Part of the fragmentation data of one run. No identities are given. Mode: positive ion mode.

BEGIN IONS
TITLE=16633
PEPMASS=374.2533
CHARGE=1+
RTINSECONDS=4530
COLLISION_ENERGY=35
129.9799 5
148.0924 6
226.2381 3
328.2660 7
338.1550 19
356.2963 100
END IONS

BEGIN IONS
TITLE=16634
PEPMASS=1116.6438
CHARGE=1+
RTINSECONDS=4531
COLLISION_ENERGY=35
408.2651 100
690.3069 91
765.4516 43
777.9609 39
887.7908 43
953.6664 34
1099.7183 31
END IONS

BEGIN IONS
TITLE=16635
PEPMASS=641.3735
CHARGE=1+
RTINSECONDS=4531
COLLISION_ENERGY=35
193.0210 9
280.8474 8
289.0206 6
353.1523 16
362.0763 12
363.1370 16
379.4202 35
381.6741 18
383.3541 13
394.1675 25
398.2964 16
399.2893 20
440.2791 7
476.1208 7
495.2675 37
502.8997 51
505.2065 4
510.3215 25
519.3295 17
523.5241 21
528.3542 14
529.4464 18
545.2782 8
570.3436 11
580.9073 9
583.3343 21
589.2509 10
594.1406 15
601.3276 29
612.0326 23
614.6118 9
624.1833 100
625.2817 10
632.7348 37
633.6332 14
END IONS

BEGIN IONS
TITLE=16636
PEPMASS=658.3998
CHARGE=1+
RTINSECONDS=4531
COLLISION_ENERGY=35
245.2823 30
300.3566 23
318.1245 100
357.0007 20
375.3065 26
415.4841 19
529.0836 43
553.4308 32
554.4009 12
590.9152 41
611.0547 59
641.1614 19
641.7913 50
END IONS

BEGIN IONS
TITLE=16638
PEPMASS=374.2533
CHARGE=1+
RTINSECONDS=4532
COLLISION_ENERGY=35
130.0354 5
148.0137 6
328.1788 9
338.2694 22
356.2306 100
END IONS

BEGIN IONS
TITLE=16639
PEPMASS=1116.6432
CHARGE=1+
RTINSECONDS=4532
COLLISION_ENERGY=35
329.1330 10
498.2905 19
501.4750 17
584.3280 59
589.9220 24
623.8619 25
714.0971 100
729.8410 64
739.7612 35
786.3192 30
790.7017 32
866.2427 27
934.0264 66
1014.8164 28
1021.2274 47
1033.1864 34
1042.6160 21
1051.2158 76
1051.9546 12
1068.4189 36
1073.3740 18
1081.6399 53
1100.1553 99
END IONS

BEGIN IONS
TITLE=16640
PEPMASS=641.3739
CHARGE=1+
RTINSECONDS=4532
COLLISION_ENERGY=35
203.2330 9
265.0485 16
312.1840 7
316.2683 18
326.3293 22
328.2682 7
339.1598 21
359.3750 6
360.1704 34
374.1284 4
379.0764 6
404.2831 6
410.4130 11
431.3322 10
469.5446 43
477.3950 9
486.2481 31
494.3826 7
509.5484 16
528.9445 29
545.1430 19
556.1223 6
560.9110 27
566.3642 12
580.2161 28
584.3751 7
585.0042 16
588.7803 4
592.4421 5
604.4330 9
607.2173 3
613.4579 11
619.8113 6
624.2896 100
625.5155 39
632.5999 25
END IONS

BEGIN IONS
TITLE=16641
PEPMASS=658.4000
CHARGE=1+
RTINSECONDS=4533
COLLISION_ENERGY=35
317.1123 27
317.9839 58
366.4020 11
377.2996 11
413.5038 23
425.7574 5
456.3962 12
462.1215 16
473.2894 100
479.3107 57
496.3594 26
508.2025 38
528.8278 60
542.4283 9
550.3456 32
559.0501 30
582.5901 9
596.7407 15
599.3925 53
615.9729 14
624.0644 22
626.2686 18
633.3907 43
640.4612 9
641.5206 24
642.3057 45
649.8950 69
END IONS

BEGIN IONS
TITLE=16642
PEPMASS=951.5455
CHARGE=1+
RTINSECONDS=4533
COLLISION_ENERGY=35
283.7294 6
335.1551 19
336.2519 25
458.5306 22
459.4011 11
476.3523 76
477.1953 48
478.3479 100
525.2264 25
527.1758 42
601.1137 12
723.2681 16
745.4865 25
746.2034 44
768.1115 8
797.4969 12
804.3890 5
805.2094 7
807.8907 13
822.5006 12
844.0489 26
854.7049 24
862.7111 24
867.0713 9
867.7350 21
893.9724 8
904.3365 18
909.4766 12
931.7305 7
935.3348 49
END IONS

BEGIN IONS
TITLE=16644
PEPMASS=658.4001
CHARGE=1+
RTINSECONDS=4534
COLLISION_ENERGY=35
269.1676 15
279.2541 13
318.3041 22
355.4352 11
399.9018 14
426.8173 11
430.4671 17
431.1180 22
457.1728 36
459.1105 11
473.2065 65
494.2687 12
505.7739 25
518.5765 19
520.6033 25
531.9649 15
536.9403 16
542.7840 15
545.4502 13
547.4932 11
554.1580 18
577.5876 17
584.9743 20
592.4825 19
602.4100 22
613.5119 47
618.3184 22
620.6232 19
622.9704 13
627.9543 20
638.2155 16
641.5073 100
642.1675 57
648.3378 16
650.4493 17
653.0002 18
END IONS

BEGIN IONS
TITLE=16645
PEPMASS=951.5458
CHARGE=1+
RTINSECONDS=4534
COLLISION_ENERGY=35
336.2875 7
458.3042 13
459.1570 4
476.2148 91
477.3553 100
478.3000 26
482.4448 8
508.4457 4
527.3998 8
539.6769 21
577.3433 8
587.2072 6
595.4260 6
597.5502 4
599.2941 18
614.4050 5
691.6790 5
707.7051 8
725.8856 32
741.4268 10
779.7088 11
781.0020 7
791.7415 10
802.6049 22
834.7588 4
836.8853 7
845.1659 14
850.8796 30
854.0616 18
861.9289 13
887.6265 10
891.6234 7
893.4855 18
894.3904 7
907.3166 14
935.5576 30
END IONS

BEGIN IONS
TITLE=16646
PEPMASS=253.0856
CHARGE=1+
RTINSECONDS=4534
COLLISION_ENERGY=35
84.9573 3
103.0312 4
104.0700 3
109.0857 3
123.0799 4
128.9887 6
134.9793 3
136.0897 11
137.1049 2
147.0852 8
151.0608 100
152.0245 3
155.0202 3
161.1646 3
165.1951 5
167.2191 4
168.9754 8
176.9084 3
183.1638 4
185.2323 7
196.9318 4
207.0868 7
211.1565 3
217.1478 27
224.9780 24
225.9819 2
234.1372 3
235.0776 52
236.0770 2
238.1049 24
END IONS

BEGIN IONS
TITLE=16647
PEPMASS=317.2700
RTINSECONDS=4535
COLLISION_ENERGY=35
273.2089 2
299.3134 100
300.0939 3
END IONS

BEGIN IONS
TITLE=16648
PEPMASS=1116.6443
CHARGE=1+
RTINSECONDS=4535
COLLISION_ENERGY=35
320.1602 30
447.9002 11
531.9261 16
568.5574 18
608.5621 11
688.3660 84
704.6579 21
775.3672 9
849.3806 100
873.5798 33
980.3291 56
986.5570 25
1018.8950 10
1049.0908 73
1100.6359 18
1106.4889 16
END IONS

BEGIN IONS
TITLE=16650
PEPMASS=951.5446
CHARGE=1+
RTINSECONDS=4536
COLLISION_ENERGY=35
334.8614 11
416.2014 11
458.5144 7
459.2554 24
476.2357 100
476.9319 37
478.2333 11
607.6693 9
611.2869 17
633.6686 23
825.8478 21
834.4580 26
892.4515 11
938.6684 23
END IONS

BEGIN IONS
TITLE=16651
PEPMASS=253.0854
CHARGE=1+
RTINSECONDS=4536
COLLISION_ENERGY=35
97.1023 2
119.9875 5
128.9245 2
131.1277 3
135.1105 3
136.9770 3
142.9406 4
147.0095 4
150.9405 100
152.0811 9
152.9087 9
165.1698 2
166.1366 4
166.9978 9
169.0932 14
174.8725 3
179.1148 8
184.1705 3
185.1191 8
194.9026 4
197.1121 10
198.2520 3
206.2030 2
206.9452 15
211.1328 5
217.1362 19
225.1354 19
235.1774 68
238.1155 25
239.2359 5
END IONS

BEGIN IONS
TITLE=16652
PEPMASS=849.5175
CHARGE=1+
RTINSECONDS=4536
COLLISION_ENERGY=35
338.2435 87
505.4449 29
610.6176 22
615.3883 20
651.3770 100
717.7784 53
720.6266 36
816.1806 81
END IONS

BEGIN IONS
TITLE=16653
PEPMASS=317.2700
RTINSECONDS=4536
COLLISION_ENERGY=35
229.0837 3
254.2933 3
271.2312 3
281.0698 2
284.3359 3
289.3112 5
299.2556 100
299.8691 3
308.2780 10
END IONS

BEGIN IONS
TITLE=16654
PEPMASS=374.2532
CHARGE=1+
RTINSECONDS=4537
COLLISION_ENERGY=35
130.0618 4
147.9889 5
329.2186 9
338.4179 4
339.2930 21
356.1553 10
357.2946 100
363.7879 2
END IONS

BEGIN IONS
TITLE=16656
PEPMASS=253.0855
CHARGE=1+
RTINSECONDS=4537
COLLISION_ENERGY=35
112.9014 8
120.0429 11
122.8578 19
128.8866 7
135.9500 3
137.0719 3
146.9297 3
151.0097 100
151.9387 5
156.8569 3
178.0354 3
180.0395 5
185.1826 13
195.0582 4
207.2217 10
211.1091 3
217.1675 11
225.0239 6
232.8545 14
235.1679 97
236.0952 2
238.1617 16
239.0614 3
END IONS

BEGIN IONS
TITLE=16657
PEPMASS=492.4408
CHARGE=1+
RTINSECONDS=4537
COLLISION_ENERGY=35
474.5387 100
475.5224 5
END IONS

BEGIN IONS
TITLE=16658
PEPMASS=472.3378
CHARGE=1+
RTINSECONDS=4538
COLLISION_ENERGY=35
315.3230 23
341.3079 60
408.3948 4
426.2681 48
454.3589 100
END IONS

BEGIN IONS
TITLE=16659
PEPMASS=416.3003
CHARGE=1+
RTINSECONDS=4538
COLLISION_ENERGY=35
276.8537 3
379.7596 5
380.4248 35
398.3741 100
END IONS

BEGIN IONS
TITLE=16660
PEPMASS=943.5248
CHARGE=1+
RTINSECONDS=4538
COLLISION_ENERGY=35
441.1979 22
596.5993 100
698.3615 75
717.8251 77
797.5165 56
813.4981 63
854.6816 58
927.3550 47
935.0071 79
END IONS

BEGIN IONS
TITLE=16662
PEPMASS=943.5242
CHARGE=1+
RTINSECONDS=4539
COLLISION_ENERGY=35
268.3105 26
326.2812 19
428.2999 20
438.3576 24
439.2821 38
474.9207 18
485.0431 41
487.1609 87
572.9808 20
609.5453 80
616.9725 85
631.1933 59
671.5203 34
675.5309 100
684.2659 19
704.4346 22
714.6088 25
724.5576 32
746.0900 30
764.4256 57
780.7310 21
781.7088 21
784.4547 42
796.5237 71
801.3376 28
811.5010 17
820.6998 39
839.8404 19
842.5717 38
868.0450 30
871.5499 55
878.4006 66
896.1636 63
909.7889 30
925.2796 92
931.8521 71
END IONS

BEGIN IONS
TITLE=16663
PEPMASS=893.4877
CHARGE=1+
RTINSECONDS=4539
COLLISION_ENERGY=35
270.7895 12
296.0281 28
330.1626 25
462.3774 14
469.0655 12
564.9589 12
568.1301 15
570.4700 27
591.4822 21
613.2295 11
681.9416 34
683.1989 56
700.5922 39
707.4688 18
726.1071 23
734.5881 24
737.7203 11
738.4898 34
746.3234 12
762.3235 40
777.6655 30
780.6760 22
798.6739 30
805.6397 24
839.6606 14
841.8658 21
849.2101 34
854.3032 28
856.6700 11
859.1801 12
863.6962 18
865.1184 22
870.7062 47
874.7247 18
875.8232 100
877.6473 24
END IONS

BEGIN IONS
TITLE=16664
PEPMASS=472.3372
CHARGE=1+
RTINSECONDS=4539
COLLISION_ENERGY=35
269.2702 2
315.3612 25
341.3121 73
426.2773 46
436.2129 3
454.3631 100
459.0855 3
END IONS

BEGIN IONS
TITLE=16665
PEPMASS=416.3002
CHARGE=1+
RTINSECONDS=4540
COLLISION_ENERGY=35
380.3451 38
398.2867 100
399.0555 2
END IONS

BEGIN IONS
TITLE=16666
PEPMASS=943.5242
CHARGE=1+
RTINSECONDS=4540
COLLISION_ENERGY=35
358.1561 15
381.3819 14
391.1254 8
407.3300 39
423.3533 17
425.3563 19
427.3475 31
483.1469 25
485.9244 9
530.6663 36
540.2304 23
585.7042 23
626.8497 52
629.1224 38
645.5231 26
666.6074 30
700.4059 26
739.8156 10
768.5731 18
777.4823 48
779.4996 18
816.2030 100
827.9207 28
839.3510 32
843.6046 23
845.6609 36
870.6832 53
871.6154 10
884.7975 9
894.8389 37
908.9183 13
921.4438 14
926.9230 50
END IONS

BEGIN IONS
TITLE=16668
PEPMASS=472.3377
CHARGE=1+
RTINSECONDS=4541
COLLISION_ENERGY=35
315.2651 25
341.3369 63
426.3734 45
454.3000 100
END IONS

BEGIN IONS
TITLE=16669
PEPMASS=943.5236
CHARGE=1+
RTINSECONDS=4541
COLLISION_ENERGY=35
295.1060 14
390.0707 11
435.2213 30
468.4901 24
503.7565 9
514.7553 35
567.3691 8
579.3552 15
594.5114 12
630.6120 25
669.2158 10
690.2335 30
725.8519 15
736.8566 15
749.9828 19
764.6699 30
781.2328 28
820.6223 16
822.5747 28
825.4283 9
828.5646 48
832.8781 57
840.7025 8
844.8533 12
864.8617 33
866.6492 71
871.3848 31
882.7189 42
892.3323 20
894.2877 17
903.2571 21
906.8819 12
907.6249 19
915.5843 39
925.8484 51
927.8343 100
END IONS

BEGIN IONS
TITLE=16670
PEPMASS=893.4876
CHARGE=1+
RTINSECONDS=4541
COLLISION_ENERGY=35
532.2610 16
537.1787 87
541.5579 38
555.2922 45
564.5342 62
569.5496 20
571.6802 62
580.6214 45
599.9658 13
602.9752 45
661.8143 27
688.3342 77
694.1846 37
701.7092 21
752.3828 69
792.4520 20
824.5372 39
829.5496 43
849.8887 38
857.6967 100
874.7771 43
875.6822 82
882.0298 31
882.9786 52
END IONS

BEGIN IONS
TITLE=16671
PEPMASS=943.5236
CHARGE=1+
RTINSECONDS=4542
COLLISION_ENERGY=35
316.3305 25
356.2148 18
468.4614 23
488.4625 19
520.6204 30
571.2479 33
572.2780 21
581.8193 27
602.3064 44
613.5638 37
643.8171 61
670.2500 27
680.3867 23
753.2995 22
769.1888 74
781.5649 22
795.8811 31
800.4789 41
810.1010 82
828.3311 17
830.6395 42
831.5781 40
835.9484 81
842.2061 39
845.9019 46
852.6530 84
864.8704 18
884.7957 21
895.5302 55
898.2183 60
900.8818 83
903.6585 37
915.4278 18
917.1913 85
926.1970 99
926.8110 100
END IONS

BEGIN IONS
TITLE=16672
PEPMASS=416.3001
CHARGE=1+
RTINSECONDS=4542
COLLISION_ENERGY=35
380.3491 38
398.3309 100
399.2298 2
END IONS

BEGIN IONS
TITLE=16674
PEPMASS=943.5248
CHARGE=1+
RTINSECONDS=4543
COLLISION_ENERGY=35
412.4083 11
431.3610 24
541.6128 11
587.8032 14
607.3971 18
614.5295 12
628.0541 9
631.3367 19
635.0666 10
679.7219 8
681.2015 20
690.9926 19
735.4082 10
773.4445 29
821.3140 9
827.0130 27
833.0225 11
843.4001 13
850.5221 12
851.6171 12
862.2928 10
865.6384 58
868.0055 100
871.3369 15
872.9492 19
882.8586 20
884.9559 16
885.6512 12
899.9772 8
908.2115 19
908.9791 25
911.0823 32
916.7441 24
925.5898 53
926.7866 33
934.2222 14
END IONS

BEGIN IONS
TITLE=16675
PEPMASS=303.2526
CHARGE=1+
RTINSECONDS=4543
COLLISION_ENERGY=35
229.0537 5
241.2270 5
267.1360 100
275.2413 2
285.1306 56
END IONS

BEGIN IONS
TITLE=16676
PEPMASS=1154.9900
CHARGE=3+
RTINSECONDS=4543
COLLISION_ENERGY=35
1136.4874 5
1213.9948 4
1330.0867 8
1456.7993 24
1513.0653 4
1564.0085 3
1833.8171 12
1859.0555 6
1865.2209 11
1881.2740 3
1883.7408 10
1886.3883 23
1895.0090 12
1897.8865 3
1906.5734 20
1915.5468 31
1921.3492 100
1922.0988 5
1931.6735 13
1934.4948 5
1936.0022 74
1945.2399 69
1947.0227 13
1952.2571 82
1954.9821 4
1960.3866 7
1962.4231 7
1968.6566 21
1969.4601 33
1974.4781 4
1977.2535 7
1980.0438 5
1982.4305 3
1988.2037 11
1990.0432 22
1992.1927 5
END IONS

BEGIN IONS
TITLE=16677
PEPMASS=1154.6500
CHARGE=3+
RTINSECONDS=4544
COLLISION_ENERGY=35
1093.5298 3
1831.6237 3
1864.4988 18
1866.8152 5
1871.2543 5
1878.6903 2
1889.3722 4
1895.0823 2
1907.4845 34
1910.0834 2
1914.5061 5
1938.2209 2
1958.1910 100
1960.3053 81
1961.1379 5
1962.2540 12
1965.2010 10
1974.2311 88
1975.7439 2
1976.8127 3
1980.4919 95
1982.2733 2
1983.6057 3
1986.3668 23
1988.2484 3
1989.5022 9
1992.4581 7
1993.8539 8
1995.2418 17
1998.0920 26
END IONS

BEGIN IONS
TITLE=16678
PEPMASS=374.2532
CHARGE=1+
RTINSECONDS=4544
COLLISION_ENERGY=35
129.9082 5
148.0096 7
210.1117 2
311.6606 2
329.2878 4
339.2768 23
357.3437 100
END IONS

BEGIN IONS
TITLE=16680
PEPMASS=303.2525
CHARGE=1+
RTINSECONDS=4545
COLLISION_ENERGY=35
211.0973 3
228.9390 5
241.0888 6
249.1149 4
267.1665 100
285.1685 55
END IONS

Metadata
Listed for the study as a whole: food metagenome, blank sample
Instrument: LTQ-FT (Thermo Fisher Scientific)
Sample: organism: food metagenome; food: Natto
Title: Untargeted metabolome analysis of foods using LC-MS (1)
